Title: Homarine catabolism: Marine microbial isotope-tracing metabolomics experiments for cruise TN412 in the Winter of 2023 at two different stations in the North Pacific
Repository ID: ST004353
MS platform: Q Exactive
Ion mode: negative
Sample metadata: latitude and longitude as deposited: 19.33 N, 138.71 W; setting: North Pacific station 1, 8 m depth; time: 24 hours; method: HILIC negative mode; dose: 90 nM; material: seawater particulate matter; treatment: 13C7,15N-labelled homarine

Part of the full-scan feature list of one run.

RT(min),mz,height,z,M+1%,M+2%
0.08,117.019,2.2e5,-,-,-
0.08,124.015,2.1e5,-,-,-
0.08,99.008,9.6e4,-,-,-
0.10,68.996,6.4e4,-,-,-
0.10,113.023,5.6e4,-,-,-
0.10,123.008,5.3e4,-,-,-
0.12,133.944,1.0e5,-,-,-
0.13,115.003,1.9e5,-,-,-
0.13,112.985,1.5e5,-,-,-
0.13,137.024,8.2e4,-,-,-
0.13,129.018,3.7e4,-,-,-
0.15,326.852,2.0e5,-,-,-
0.15,62.984,2.0e5,-,-,-
0.15,236.861,1.4e5,-,-,-
0.15,198.905,1.2e5,-,-,-
0.15,276.854,1.1e5,-,-,-
0.15,118.957,7.9e4,-,-,-
0.15,222.885,7.7e4,-,-,-
0.15,382.819,7.3e4,-,-,-
0.15,206.911,7.3e4,-,-,-
0.15,311.169,3.8e4,-,-,-
0.16,310.878,2.0e5,-,-,-
0.16,178.934,1.8e5,-,-,-
0.16,366.844,1.3e5,-,-,-
0.16,342.826,1.1e5,-,-,-
0.16,350.871,1.1e5,-,-,-
0.16,108.056,4.8e4,-,-,-
0.16,184.929,4.1e4,-,-,-
0.18,139.975,2.3e5,-,-,-
0.18,82.960,5.3e4,-,-,-
0.18,61.027,3.8e4,-,-,-
0.20,162.939,1.4e5,-,-,-
0.20,61.017,6.2e4,-,-,-
0.21,161.957,5.0e4,-,-,-
0.21,157.011,4.7e4,-,-,-
0.24,119.001,5.3e4,-,-,-
0.24,228.070,3.9e4,-,-,-
0.26,82.040,2.1e5,-,-,-
0.26,92.024,1.5e5,-,-,-
0.26,61.998,1.1e5,-,-,-
0.26,79.956,3.8e4,-,-,-
0.28,105.045,1.4e5,-,-,-
0.28,206.163,3.5e4,-,-,-
0.28,148.025,3.5e4,-,-,-
0.28,122.071,2.8e4,-,-,-
0.29,128.034,2.9e4,-,-,-
0.31,61.009,3.8e4,-,-,-
0.34,212.131,4.9e4,-,-,-
0.36,92.024,2.2e5,-,-,-
0.36,124.051,8.4e4,-,-,-
0.36,145.983,6.6e4,-,-,-
0.37,117.091,9.0e4,-,-,-
0.37,448.790,4.1e4,-,-,-
0.39,61.002,1.8e5,-,-,-
0.39,283.630,3.9e4,-,-,-
0.39,103.998,2.4e4,-,-,-
0.40,61.004,5.8e4,-,-,-
0.42,456.835,5.4e4,-,-,-
0.42,212.134,4.2e4,-,-,-
0.44,136.891,3.3e4,-,-,-
0.44,95.975,2.6e4,-,-,-
0.46,61.017,7.6e4,-,-,-
0.46,61.010,3.7e4,-,-,-
0.46,137.035,3.2e4,-,-,-
0.47,138.030,3.0e4,-,-,-
0.49,96.056,3.8e4,-,-,-
0.54,432.816,8.6e4,-,-,-
0.54,61.036,6.9e4,-,-,-
0.55,250.037,4.1e4,-,-,-
0.55,206.163,2.9e4,-,-,-
0.57,96.959,1.3e5,-,-,-
0.57,272.019,3.9e4,-,-,-
0.58,80.011,2.1e5,-,-,-
0.63,472.809,5.0e4,-,-,-
0.64,416.843,9.4e4,-,-,-
0.64,400.869,5.0e4,-,-,-
0.64,61.011,4.4e4,-,-,-
0.64,538.781,3.9e4,-,-,-
0.64,129.055,3.3e4,-,-,-
0.64,382.818,3.3e4,-,-,-
0.66,118.926,4.3e4,-,-,-
0.66,119.001,3.5e4,-,-,-
0.71,311.169,4.4e4,-,-,-
0.73,145.970,5.5e4,-,-,-
0.73,133.032,3.3e4,-,-,-
0.74,61.027,5.3e4,-,-,-
0.74,325.185,2.8e4,-,-,-
0.77,82.040,9.7e4,-,-,-
0.77,100.039,4.6e4,-,-,-
0.79,148.025,3.1e4,-,-,-
0.81,109.040,1.5e5,-,-,-
0.81,92.024,7.9e4,-,-,-
0.81,68.013,7.5e4,-,-,-
0.81,123.055,5.4e4,-,-,-
0.81,136.051,4.1e4,-,-,-
0.81,222.970,2.9e4,-,-,-
0.82,107.035,1.3e5,-,-,-
0.82,132.056,8.5e4,-,-,-
0.82,105.045,5.8e4,-,-,-
0.82,120.056,5.0e4,-,-,-
0.85,61.027,6.9e4,-,-,-
0.88,61.004,1.0e5,-,-,-
0.90,206.163,3.0e4,-,-,-
0.91,148.025,2.7e4,-,-,-
0.93,96.976,3.8e4,-,-,-
0.95,300.980,6.0e4,-,-,-
0.95,184.007,5.0e4,-,-,-
0.95,211.278,3.1e4,-,-,-
0.97,107.035,1.9e5,-,-,-
0.97,91.029,1.2e5,-,-,-
0.97,132.056,1.1e5,-,-,-
0.97,227.057,3.1e4,-,-,-
0.98,212.876,3.5e4,-,-,-
0.98,250.037,2.7e4,-,-,-
1.00,94.004,2.4e4,-,-,-
1.01,334.897,6.9e4,-,-,-
1.01,227.202,3.9e4,-,-,-
1.01,61.011,3.9e4,-,-,-
1.01,61.010,3.7e4,-,-,-
1.01,79.956,2.9e4,-,-,-
1.03,238.128,3.8e4,-,-,-
1.03,194.906,3.0e4,-,-,-
1.04,538.781,2.4e4,-,-,-
1.07,151.039,3.7e4,-,-,-
1.09,311.169,3.7e4,-,-,-
1.09,272.019,3.6e4,-,-,-
1.09,90.970,3.0e4,-,-,-
1.11,522.807,2.6e4,-,-,-
1.12,132.056,8.3e4,-,-,-
1.14,325.185,3.9e4,-,-,-
1.14,103.003,3.6e4,-,-,-
1.14,312.012,2.9e4,-,-,-
1.14,206.163,2.5e4,-,-,-
1.15,82.040,1.3e5,-,-,-
1.15,65.013,1.2e5,-,-,-
1.15,92.024,7.5e4,-,-,-
1.15,61.026,4.7e4,-,-,-
1.17,96.008,2.7e4,-,-,-
1.20,165.040,5.6e4,-,-,-
1.22,61.004,6.7e4,-,-,-
1.22,145.970,2.9e4,-,-,-
1.23,215.009,2.4e4,-,-,-
1.23,94.992,2.2e4,-,-,-
1.25,239.060,3.4e4,-,-,-
1.28,222.970,3.6e4,-,-,-
1.28,93.017,2.3e4,-,-,-
1.30,117.018,4.0e4,-,-,-
1.30,426.968,3.2e4,-,-,-
1.31,312.012,3.1e4,-,-,-
1.34,109.040,1.8e5,-,-,-
1.34,91.029,1.4e5,-,-,-
1.34,82.040,1.1e5,-,-,-
1.34,92.024,9.9e4,-,-,-
1.34,132.056,8.1e4,-,-,-
1.34,82.029,6.3e4,-,-,-
1.34,68.013,5.9e4,-,-,-
1.34,123.055,5.8e4,-,-,-
1.34,163.061,4.7e4,-,-,-
1.34,81.045,4.0e4,-,-,-
1.34,150.067,3.9e4,-,-,-
1.34,136.051,3.4e4,-,-,-
1.34,105.045,3.4e4,-,-,-
1.34,122.035,2.5e4,-,-,-
1.36,107.035,1.3e5,-,-,-
1.36,61.007,3.9e4,-,-,-
1.36,131.035,3.3e4,-,-,-
1.37,351.045,2.1e5,-,-,-
1.37,61.036,8.8e4,-,-,-
1.37,365.061,8.7e4,-,-,-
1.37,429.074,5.0e4,-,-,-
1.40,315.064,9.0e4,-,-,-
1.40,445.212,3.0e4,-,-,-
1.40,87.019,2.9e4,-,-,-
1.42,301.048,1.8e5,-,-,-
1.42,256.236,1.3e5,-,-,-
1.42,61.004,8.9e4,-,-,-
1.42,287.033,7.7e4,-,-,-
1.42,61.027,7.2e4,-,-,-
1.42,277.145,4.3e4,-,-,-
1.45,387.170,7.0e4,-,-,-
1.45,353.010,5.9e4,-,-,-
1.47,239.129,6.9e4,-,-,-
1.47,195.139,3.9e4,-,-,-
1.47,138.910,2.5e4,-,-,-
1.48,63.991,4.1e4,-,-,-
1.50,237.036,1.3e5,-,-,-
1.50,212.017,6.9e4,-,-,-
1.50,227.202,5.9e4,-,-,-
1.50,241.145,5.1e4,-,-,-
1.50,212.876,4.8e4,-,-,-
1.50,115.039,3.5e4,-,-,-
1.52,309.171,1.3e5,-,-,-
1.52,221.155,5.4e4,-,-,-
1.52,283.629,4.6e4,-,-,-
1.53,199.170,2.3e5,-,-,-
1.53,214.080,2.0e5,-,-,-
1.53,401.088,1.1e5,-,-,-
1.53,473.283,6.0e4,-,-,-
1.53,227.092,5.6e4,-,-,-
1.53,238.128,4.6e4,-,-,-
